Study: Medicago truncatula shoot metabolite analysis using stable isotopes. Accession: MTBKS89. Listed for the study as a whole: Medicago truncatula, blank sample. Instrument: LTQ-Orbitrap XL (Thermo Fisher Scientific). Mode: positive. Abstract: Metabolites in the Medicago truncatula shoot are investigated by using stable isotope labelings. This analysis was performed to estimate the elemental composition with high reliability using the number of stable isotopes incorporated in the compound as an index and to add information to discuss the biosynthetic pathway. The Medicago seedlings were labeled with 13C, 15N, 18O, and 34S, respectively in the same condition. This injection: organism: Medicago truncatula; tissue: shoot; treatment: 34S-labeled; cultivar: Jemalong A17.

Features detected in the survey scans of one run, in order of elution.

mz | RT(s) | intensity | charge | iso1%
250.178 | 2139 | 1.1e5 | - | -
119.063 | 2143 | 4.2e5 | - | -
255.159 | 2143 | 1.8e5 | - | -
554.256 | 2146 | 3.8e5 | 2 | 58
1069.502 | 2146 | 2.7e5 | 1 | 60
1069.611 | 2146 | 2.2e5 | 1 | 41
1069.444 | 2146 | 1.9e5 | 1 | 46
1069.662 | 2146 | 1.8e5 | 1 | 65
1070.504 | 2146 | 1.7e5 | 1 | 34
1070.443 | 2146 | 1.2e5 | - | -
119.174 | 2146 | 1.2e5 | - | -
267.390 | 2148 | 1.5e5 | 2 | 21
562.242 | 2148 | 1.0e5 | 2 | 37
1069.479 | 2150 | 1.1e5 | 1 | 63
1096.516 | 2150 | 1.1e5 | 2 | 114
1069.641 | 2150 | 1.1e5 | 1 | 68
522.355 | 2152 | 1.9e5 | 1 | 28
1153.510 | 2155 | 1.7e5 | 1 | 59
546.319 | 2155 | 1.0e5 | 1 | 28
291.195 | 2157 | 1.2e5 | 1 | 19
125.986 | 2159 | 2.0e5 | - | -
348.219 | 2167 | 1.3e5 | - | -
877.421 | 2172 | 2.0e5 | 1 | 50
894.448 | 2172 | 1.3e5 | 1 | 45
1027.510 | 2174 | 2.7e5 | 1 | 58
184.003 | 2183 | 9.7e4 | - | -
266.232 | 2185 | 5.1e5 | 1 | 15
302.305 | 2185 | 1.9e5 | 1 | 17
294.264 | 2187 | 2.0e5 | 1 | 15
699.356 | 2190 | 3.6e5 | 1 | 35
358.164 | 2190 | 2.5e5 | 2 | 33
105.070 | 2190 | 2.1e5 | 1 | 14
353.268 | 2190 | 1.5e5 | 1 | 23
515.321 | 2190 | 1.4e5 | 1 | 25
694.401 | 2192 | 6.6e5 | 1 | 34
677.374 | 2192 | 6.1e5 | 1 | 36
659.364 | 2192 | 3.5e5 | 1 | 34
497.311 | 2192 | 3.2e5 | 1 | 30
487.244 | 2192 | 1.3e5 | 1 | 31
233.580 | 2193 | 6.3e5 | 2 | 26
165.076 | 2193 | 4.1e5 | 1 | 7
285.133 | 2193 | 3.4e5 | 1 | 17
811.309 | 2193 | 3.3e5 | 1 | 45
105.070 | 2193 | 3.0e5 | 1 | 10
489.227 | 2193 | 2.8e5 | 1 | 33
406.154 | 2193 | 2.5e5 | 2 | 47
267.123 | 2193 | 2.3e5 | 1 | 13
369.170 | 2193 | 2.1e5 | 1 | 27
281.102 | 2193 | 2.0e5 | 1 | 17
242.586 | 2193 | 1.6e5 | 2 | 22
471.132 | 2193 | 1.3e5 | 1 | 26
222.072 | 2193 | 1.3e5 | 2 | 24
121.065 | 2193 | 1.2e5 | - | -
418.222 | 2193 | 1.1e5 | 1 | 22
425.136 | 2195 | 3.2e5 | 1 | 24
474.249 | 2195 | 1.6e5 | 1 | 36
158.154 | 2202 | 1.0e5 | - | -
1039.547 | 2204 | 2.5e5 | 1 | 61
1053.563 | 2204 | 1.7e5 | 1 | 67
551.409 | 2204 | 1.2e5 | 1 | 41
258.279 | 2213 | 1.4e5 | 1 | 21
617.769 | 2218 | 9.4e4 | 2 | 65
128.396 | 2222 | 1.5e5 | - | -
1177.540 | 2229 | 5.1e5 | 1 | 62
597.256 | 2229 | 4.5e5 | 2 | 66
128.396 | 2229 | 3.9e5 | - | -
128.507 | 2229 | 2.5e5 | - | -
1193.505 | 2229 | 1.5e5 | 1 | 69
1174.532 | 2229 | 1.0e5 | 2 | 129
694.401 | 2231 | 2.9e5 | 1 | 35
515.321 | 2231 | 1.4e5 | 1 | 28
677.374 | 2231 | 1.4e5 | 1 | 43
1115.563 | 2234 | 2.1e5 | 1 | 58
699.356 | 2234 | 1.6e5 | 1 | 33
353.268 | 2234 | 1.3e5 | - | -
358.164 | 2234 | 1.2e5 | 2 | 38
387.180 | 2241 | 2.0e5 | 1 | 27
409.162 | 2241 | 9.7e4 | 1 | 21
304.300 | 2248 | 9.8e4 | - | -
818.672 | 2255 | 1.2e5 | - | -
805.628 | 2255 | 1.0e5 | - | -
102.034 | 2257 | 3.2e5 | - | -
806.632 | 2257 | 1.2e5 | - | -
501.740 | 2259 | 1.1e5 | 2 | 49
102.611 | 2259 | 1.1e5 | - | -
945.481 | 2261 | 1.7e5 | 1 | 55
736.491 | 2266 | 4.6e5 | - | -
599.409 | 2266 | 3.6e5 | 1 | 44
364.321 | 2270 | 2.5e5 | 1 | 25
812.652 | 2273 | 2.7e5 | - | -
330.336 | 2275 | 1.5e5 | - | -
615.404 | 2275 | 1.4e5 | 1 | 40
327.086 | 2277 | 3.3e5 | 1 | 19
817.669 | 2281 | 1.8e5 | - | -
286.310 | 2286 | 1.2e5 | - | -
810.645 | 2290 | 2.3e5 | - | -
737.494 | 2293 | 2.0e5 | - | -
704.531 | 2300 | 1.3e5 | - | -
815.662 | 2302 | 2.5e5 | - | -
816.665 | 2302 | 2.3e5 | - | -
389.157 | 2302 | 1.1e5 | - | -
482.324 | 2302 | 1.1e5 | 1 | 31
814.659 | 2304 | 2.7e5 | - | -
807.635 | 2304 | 1.4e5 | - | -
813.655 | 2306 | 2.7e5 | - | -
811.648 | 2306 | 2.5e5 | - | -
583.415 | 2311 | 1.7e5 | 1 | 43
476.277 | 2313 | 5.9e5 | 1 | 25
809.642 | 2315 | 2.0e5 | - | -
808.638 | 2318 | 1.7e5 | - | -
700.455 | 2326 | 1.1e5 | 1 | 39
599.409 | 2333 | 1.6e5 | 1 | 41
522.355 | 2335 | 1.8e5 | 1 | 33
1059.573 | 2342 | 1.2e5 | 1 | 60
102.034 | 2344 | 2.9e5 | - | -
637.427 | 2347 | 2.7e5 | 1 | 17
716.522 | 2349 | 2.7e5 | - | -
409.383 | 2351 | 1.1e5 | 1 | 35
717.526 | 2358 | 1.2e5 | - | -
257.190 | 2360 | 9.4e4 | 1 | 22
215.158 | 2362 | 3.0e5 | 1 | 12
199.180 | 2362 | 2.5e5 | 1 | 15
231.152 | 2362 | 1.4e5 | - | -
662.439 | 2366 | 5.4e5 | 1 | 36
315.086 | 2366 | 2.4e5 | 1 | 18
275.200 | 2368 | 1.7e5 | 1 | 19
435.251 | 2373 | 1.3e5 | - | -
603.389 | 2381 | 1.1e5 | 1 | 38
372.347 | 2403 | 1.0e5 | - | -
343.266 | 2416 | 2.9e5 | 1 | 21
383.259 | 2416 | 1.2e5 | 1 | 19
288.253 | 2418 | 2.3e5 | 1 | 19
540.306 | 2418 | 1.1e5 | 1 | 22
332.331 | 2422 | 1.2e5 | 1 | 27
678.434 | 2424 | 1.1e5 | - | -
1102.819 | 2426 | 2.3e5 | 2 | 69
1102.569 | 2426 | 2.0e5 | 2 | 105
258.623 | 2426 | 1.1e5 | 2 | 30
776.643 | 2432 | 2.2e5 | - | -
777.646 | 2432 | 1.8e5 | 1 | 72
772.630 | 2432 | 1.0e5 | - | -
775.640 | 2434 | 2.1e5 | - | -
524.371 | 2436 | 2.4e5 | 1 | 31
774.636 | 2442 | 2.0e5 | - | -
773.633 | 2447 | 1.4e5 | - | -
537.303 | 2451 | 4.8e5 | 1 | 30
353.268 | 2451 | 4.1e5 | 1 | 20
277.138 | 2451 | 2.3e5 | 2 | 34
515.321 | 2451 | 1.4e5 | 1 | 33
314.342 | 2471 | 1.9e5 | 1 | 20
440.410 | 2478 | 2.7e5 | 1 | 29
398.762 | 2484 | 1.7e5 | - | -
672.504 | 2484 | 1.3e5 | 1 | 41
369.384 | 2486 | 1.0e5 | 1 | 21
532.348 | 2488 | 5.0e5 | 1 | 28
353.268 | 2488 | 4.3e5 | 1 | 22
537.303 | 2488 | 3.1e5 | 1 | 32
515.321 | 2488 | 2.0e5 | 1 | 30
277.138 | 2488 | 1.2e5 | 2 | 34
497.311 | 2488 | 1.1e5 | 1 | 25
326.378 | 2490 | 5.6e5 | 1 | 22
517.204 | 2505 | 1.0e5 | 1 | 25
605.405 | 2509 | 1.4e5 | 1 | 41
181.122 | 2512 | 2.8e5 | 1 | 13
176.083 | 2512 | 1.4e5 | 2 | 19
341.250 | 2525 | 2.6e5 | 1 | 19
381.243 | 2525 | 1.8e5 | 1 | 18
111.020 | 2528 | 9.6e4 | - | -
540.426 | 2532 | 2.0e5 | 1 | 30
599.409 | 2532 | 1.1e5 | 1 | 40
391.246 | 2561 | 1.5e5 | 1 | 24
331.188 | 2561 | 9.7e4 | - | -
281.157 | 2571 | 1.6e5 | 1 | 18
772.476 | 2579 | 4.6e5 | 1 | 41
343.227 | 2581 | 1.1e5 | 1 | 32
400.378 | 2583 | 1.2e5 | 1 | 21
704.486 | 2590 | 1.1e5 | - | -
853.563 | 2592 | 9.9e4 | - | -
343.227 | 2604 | 9.5e4 | - | -
293.211 | 2608 | 2.7e5 | 1 | 19
280.263 | 2608 | 9.5e4 | - | -
476.275 | 2626 | 1.1e5 | 1 | 22
294.243 | 2628 | 1.1e5 | 1 | 22
280.263 | 2633 | 1.3e5 | 1 | 22
200.201 | 2641 | 5.0e5 | 1 | 15
480.309 | 2641 | 1.1e5 | 1 | 22
835.533 | 2648 | 5.1e5 | - | -
852.559 | 2648 | 2.1e5 | - | -
690.507 | 2648 | 1.7e5 | - | -
780.551 | 2648 | 1.4e5 | - | -
468.441 | 2651 | 4.0e5 | 1 | 34
660.423 | 2672 | 5.8e5 | 1 | 38
575.503 | 2672 | 3.5e5 | - | -
695.463 | 2672 | 1.1e5 | 1 | 47
734.578 | 2674 | 2.2e5 | 1 | 41
391.263 | 2679 | 2.3e5 | 1 | 23
752.516 | 2679 | 1.1e5 | 1 | 41
373.252 | 2679 | 1.0e5 | 1 | 25
296.258 | 2684 | 1.3e5 | - | -
708.489 | 2688 | 1.3e5 | 1 | 52
836.536 | 2690 | 2.3e5 | - | -
969.542 | 2690 | 2.3e5 | 1 | 49
664.463 | 2697 | 1.3e5 | 1 | 38
365.268 | 2698 | 2.0e5 | 1 | 21
576.507 | 2698 | 1.5e5 | - | -
601.425 | 2700 | 5.2e5 | 1 | 45
599.409 | 2700 | 9.7e4 | - | -
528.411 | 2702 | 1.1e5 | 1 | 29
620.437 | 2706 | 1.1e5 | 1 | 33
568.457 | 2707 | 3.1e5 | 1 | 39
736.533 | 2707 | 1.3e5 | - | -
480.308 | 2707 | 9.8e4 | 1 | 29
600.418 | 2709 | 1.2e5 | - | -
484.384 | 2711 | 1.4e5 | 1 | 22
295.227 | 2716 | 2.6e5 | 1 | 19
235.169 | 2716 | 1.3e5 | 1 | 15
440.358 | 2720 | 1.2e5 | 1 | 20
296.258 | 2722 | 3.6e5 | 1 | 18
318.240 | 2722 | 2.2e5 | 1 | 18
365.269 | 2722 | 1.4e5 | 1 | 21
396.332 | 2729 | 9.7e4 | 1 | 19
673.480 | 2733 | 4.9e5 | 1 | 42
742.538 | 2733 | 1.8e5 | 1 | 45
728.522 | 2734 | 3.4e5 | 1 | 47
857.515 | 2734 | 1.3e5 | - | -
678.470 | 2736 | 1.2e5 | - | -
749.624 | 2738 | 3.6e5 | - | -
743.604 | 2740 | 1.8e5 | - | -
742.601 | 2740 | 1.3e5 | - | -
747.617 | 2742 | 4.5e5 | - | -
295.227 | 2742 | 1.6e5 | - | -
316.284 | 2742 | 1.2e5 | 1 | 23
746.614 | 2743 | 4.0e5 | - | -
745.611 | 2747 | 3.4e5 | - | -
741.597 | 2747 | 1.0e5 | - | -
748.621 | 2748 | 4.3e5 | - | -
744.607 | 2748 | 2.6e5 | - | -
750.627 | 2748 | 2.3e5 | 1 | 53
296.258 | 2754 | 1.5e5 | 1 | 22
327.232 | 2758 | 1.4e5 | 1 | 28
843.486 | 2762 | 2.0e5 | 1 | 52
106.068 | 2764 | 3.4e5 | - | -
702.470 | 2767 | 1.1e5 | 1 | 57
956.562 | 2769 | 1.7e5 | 1 | 69
488.271 | 2771 | 5.7e5 | 1 | 21
957.063 | 2779 | 1.9e5 | 1 | 28
488.773 | 2781 | 3.4e5 | - | -
613.466 | 2781 | 1.6e5 | 1 | 34
613.458 | 2781 | 1.0e5 | 1 | 52
784.585 | 2782 | 6.1e5 | 1 | 54
786.601 | 2782 | 4.8e5 | 1 | 55
760.587 | 2782 | 4.8e5 | 1 | 57
106.068 | 2782 | 4.2e5 | - | -
106.180 | 2782 | 2.3e5 | - | -
106.619 | 2782 | 2.0e5 | - | -
712.500 | 2782 | 1.8e5 | - | -
583.414 | 2782 | 1.6e5 | 1 | 31
106.731 | 2782 | 1.1e5 | - | -
654.509 | 2784 | 3.9e5 | 1 | 41
975.544 | 2784 | 1.2e5 | - | -
337.274 | 2784 | 1.0e5 | - | -
939.595 | 2788 | 2.5e5 | - | -
537.535 | 2788 | 1.6e5 | - | -
846.600 | 2788 | 1.2e5 | 1 | 52
599.503 | 2790 | 1.4e5 | - | -
711.496 | 2792 | 4.1e5 | - | -
772.585 | 2792 | 1.3e5 | 1 | 45
613.504 | 2792 | 9.8e4 | - | -
957.624 | 2794 | 3.0e5 | - | -
686.520 | 2807 | 1.9e5 | - | -
741.510 | 2814 | 1.4e5 | 1 | 22
475.342 | 2818 | 1.1e5 | 1 | 25
279.159 | 2830 | 2.3e5 | 1 | 20
149.023 | 2830 | 9.4e4 | - | -
457.331 | 2855 | 2.0e5 | 1 | 34
852.560 | 2855 | 1.3e5 | - | -
101.071 | 2855 | 1.1e5 | - | -
751.294 | 2861 | 1.3e5 | 1 | 39
746.338 | 2861 | 9.6e4 | 1 | 39
771.504 | 2865 | 1.3e5 | 1 | 49
829.507 | 2865 | 9.4e4 | 1 | 53
298.274 | 2869 | 2.6e5 | 1 | 17
280.263 | 2869 | 1.6e5 | 1 | 17
383.258 | 2871 | 9.5e4 | 1 | 23
718.546 | 2873 | 4.8e5 | 1 | 44
626.317 | 2881 | 1.1e5 | 1 | 29
691.403 | 2885 | 2.4e5 | 1 | 37
686.448 | 2885 | 2.1e5 | 1 | 42
660.423 | 2894 | 4.5e5 | 1 | 35
915.604 | 2896 | 2.3e5 | - | -
103.626 | 2896 | 1.6e5 | - | -
736.543 | 2896 | 1.1e5 | 1 | 33
459.347 | 2898 | 1.1e5 | 1 | 35
646.286 | 2900 | 1.5e5 | 1 | 37
651.241 | 2900 | 1.2e5 | 1 | 38
573.488 | 2902 | 2.4e5 | 1 | 39
313.274 | 2902 | 2.3e5 | - | -
735.541 | 2903 | 1.4e5 | - | -
916.607 | 2903 | 1.4e5 | 1 | 26
935.640 | 2903 | 1.0e5 | - | -
104.176 | 2903 | 9.5e4 | - | -
827.491 | 2915 | 2.6e5 | 1 | 47
787.499 | 2915 | 1.3e5 | 1 | 50
822.537 | 2915 | 1.3e5 | 1 | 52
278.248 | 2917 | 9.4e4 | - | -
654.434 | 2919 | 1.7e5 | 1 | 42
963.601 | 2929 | 1.7e5 | - | -
532.355 | 2931 | 2.9e5 | 1 | 34
958.646 | 2931 | 2.7e5 | 1 | 59
487.297 | 2931 | 2.2e5 | - | -
617.510 | 2931 | 2.2e5 | 1 | 50
676.418 | 2931 | 1.1e5 | - | -
504.324 | 2933 | 3.5e5 | 1 | 33
587.361 | 2933 | 1.3e5 | 1 | 36
964.605 | 2935 | 9.6e4 | 1 | 32
668.509 | 2937 | 1.4e5 | 1 | 38
327.271 | 2939 | 3.1e5 | - | -
506.254 | 2952 | 5.4e5 | 1 | 33
489.227 | 2952 | 4.4e5 | 1 | 34
534.285 | 2952 | 2.2e5 | 1 | 38
511.209 | 2952 | 1.3e5 | 1 | 30
274.159 | 2958 | 2.5e5 | 1 | 25
228.232 | 2958 | 1.7e5 | 1 | 14
759.541 | 2959 | 2.1e5 | 1 | 49
337.274 | 2959 | 1.1e5 | - | -
680.480 | 2961 | 6.6e5 | - | -
777.551 | 2961 | 3.9e5 | 1 | 50
663.454 | 2961 | 3.9e5 | 1 | 49
311.219 | 2961 | 1.4e5 | 1 | 21
289.237 | 2961 | 1.2e5 | - | -
815.507 | 2961 | 1.0e5 | 1 | 61
685.436 | 2965 | 2.1e5 | - | -
709.515 | 2965 | 1.4e5 | 1 | 28
681.484 | 2967 | 3.1e5 | - | -
597.488 | 2967 | 1.4e5 | - | -
825.476 | 2969 | 3.1e5 | 1 | 50
820.520 | 2971 | 1.5e5 | 1 | 49
337.144 | 2976 | 1.2e5 | 1 | 16
646.286 | 2978 | 2.2e5 | 1 | 36
651.241 | 2978 | 1.6e5 | 1 | 36
708.512 | 2980 | 3.1e5 | - | -
702.214 | 2982 | 3.0e5 | 1 | 48
763.517 | 2982 | 2.5e5 | 1 | 52
124.087 | 2982 | 2.5e5 | - | -
615.405 | 2982 | 2.3e5 | 1 | 43
617.420 | 2982 | 1.6e5 | 1 | 47
718.529 | 2982 | 1.2e5 | - | -
599.409 | 2988 | 3.5e5 | 1 | 43
639.402 | 2990 | 1.7e5 | - | -
772.595 | 2990 | 1.5e5 | - | -
810.645 | 3003 | 1.3e5 | - | -
462.442 | 3009 | 5.1e5 | 1 | 34
816.665 | 3009 | 1.7e5 | - | -
986.605 | 3009 | 1.7e5 | 1 | 58
812.652 | 3009 | 1.6e5 | - | -
815.662 | 3009 | 1.6e5 | - | -
811.649 | 3009 | 1.4e5 | - | -
695.463 | 3009 | 1.3e5 | - | -
798.609 | 3009 | 1.2e5 | - | -
991.560 | 3009 | 1.1e5 | 1 | 54
481.329 | 3011 | 2.7e5 | 1 | 34
813.655 | 3011 | 1.6e5 | - | -
763.460 | 3011 | 1.1e5 | 1 | 51
441.336 | 3015 | 3.0e5 | 1 | 35
829.507 | 3020 | 1.2e5 | 1 | 48
985.383 | 3022 | 1.1e5 | 1 | 67
790.546 | 3022 | 1.1e5 | 1 | 54
457.331 | 3024 | 4.1e5 | 1 | 30
479.313 | 3024 | 2.9e5 | 1 | 33
629.273 | 3026 | 2.7e5 | 1 | 38
690.507 | 3026 | 2.4e5 | - | -
939.548 | 3026 | 1.7e5 | 1 | 66
856.524 | 3026 | 1.3e5 | - | -
809.642 | 3026 | 1.2e5 | - | -
808.639 | 3026 | 1.0e5 | - | -
814.659 | 3028 | 1.7e5 | - | -
1269.738 | 3028 | 1.3e5 | 1 | 86
817.669 | 3028 | 1.1e5 | - | -
970.610 | 3029 | 1.6e5 | 1 | 58
975.565 | 3031 | 1.5e5 | 1 | 59
691.510 | 3035 | 1.1e5 | - | -
688.536 | 3037 | 1.1e5 | 1 | 37
336.326 | 3040 | 3.3e5 | 1 | 24
726.479 | 3040 | 1.4e5 | 1 | 45
731.434 | 3042 | 1.8e5 | 1 | 37
733.478 | 3048 | 1.3e5 | - | -
743.434 | 3053 | 4.4e5 | 1 | 46
738.479 | 3053 | 2.8e5 | 1 | 41
721.452 | 3053 | 1.0e5 | 1 | 59
806.542 | 3057 | 2.0e5 | 1 | 51
684.203 | 3057 | 1.1e5 | - | -
790.546 | 3062 | 1.3e5 | 1 | 52
618.429 | 3066 | 1.0e5 | - | -
459.347 | 3068 | 2.0e5 | 1 | 28
481.329 | 3068 | 1.2e5 | 1 | 30
792.563 | 3070 | 1.1e5 | 1 | 47
353.121 | 3072 | 1.1e5 | - | -
427.246 | 3077 | 2.4e5 | 1 | 31
422.290 | 3077 | 1.4e5 | 1 | 26
405.264 | 3077 | 1.3e5 | 1 | 23
